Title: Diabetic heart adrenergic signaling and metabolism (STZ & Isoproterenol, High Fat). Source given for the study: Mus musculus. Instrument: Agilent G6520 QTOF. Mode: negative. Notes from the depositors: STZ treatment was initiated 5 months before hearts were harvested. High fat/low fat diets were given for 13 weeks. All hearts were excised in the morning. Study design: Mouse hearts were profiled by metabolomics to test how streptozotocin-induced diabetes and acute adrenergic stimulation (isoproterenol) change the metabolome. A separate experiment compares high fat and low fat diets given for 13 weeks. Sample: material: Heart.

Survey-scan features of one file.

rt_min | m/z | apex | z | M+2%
10.75 | 262.992 | 6.5e2 | - | -
10.77 | 331.079 | 1.2e3 | - | -
10.77 | 248.960 | 1.1e3 | - | -
10.77 | 261.111 | 7.2e2 | - | -
10.78 | 406.142 | 1.0e3 | - | -
10.78 | 473.258 | 9.5e2 | - | -
10.81 | 543.257 | 6.7e2 | - | -
10.81 | 287.895 | 6.4e2 | - | -
10.83 | 326.016 | 1.2e3 | - | -
10.83 | 500.221 | 6.8e2 | - | -
10.83 | 513.271 | 6.4e2 | - | -
10.85 | 367.223 | 1.0e3 | - | -
10.86 | 275.086 | 1.2e3 | - | -
10.88 | 461.255 | 1.1e3 | - | -
10.88 | 199.792 | 1.1e3 | - | -
10.88 | 472.218 | 1.0e3 | - | -
10.88 | 94.918 | 6.9e2 | - | -
10.88 | 527.252 | 6.3e2 | - | -
10.90 | 198.880 | 9.7e2 | - | -
10.90 | 390.107 | 9.7e2 | - | -
10.90 | 180.919 | 6.8e2 | - | -
10.91 | 196.893 | 7.0e2 | - | -
10.93 | 520.088 | 7.1e2 | - | -
10.93 | 290.053 | 6.9e2 | - | -
10.95 | 304.045 | 7.3e2 | - | -
10.95 | 460.232 | 6.4e2 | - | -
10.96 | 261.041 | 8.1e2 | - | -
10.96 | 519.237 | 6.8e2 | - | -
10.98 | 431.156 | 8.4e2 | - | -
10.98 | 502.228 | 7.8e2 | - | -
11.00 | 332.088 | 7.8e2 | - | -
11.01 | 192.057 | 1.1e3 | - | -
11.01 | 138.931 | 7.6e2 | - | -
11.01 | 465.120 | 7.1e2 | - | -
11.03 | 326.012 | 1.1e3 | - | -
11.03 | 529.259 | 8.6e2 | - | -
11.03 | 198.941 | 7.6e2 | - | -
11.06 | 486.226 | 9.5e2 | - | -
11.06 | 204.899 | 6.3e2 | - | -
11.08 | 390.112 | 9.3e2 | - | -
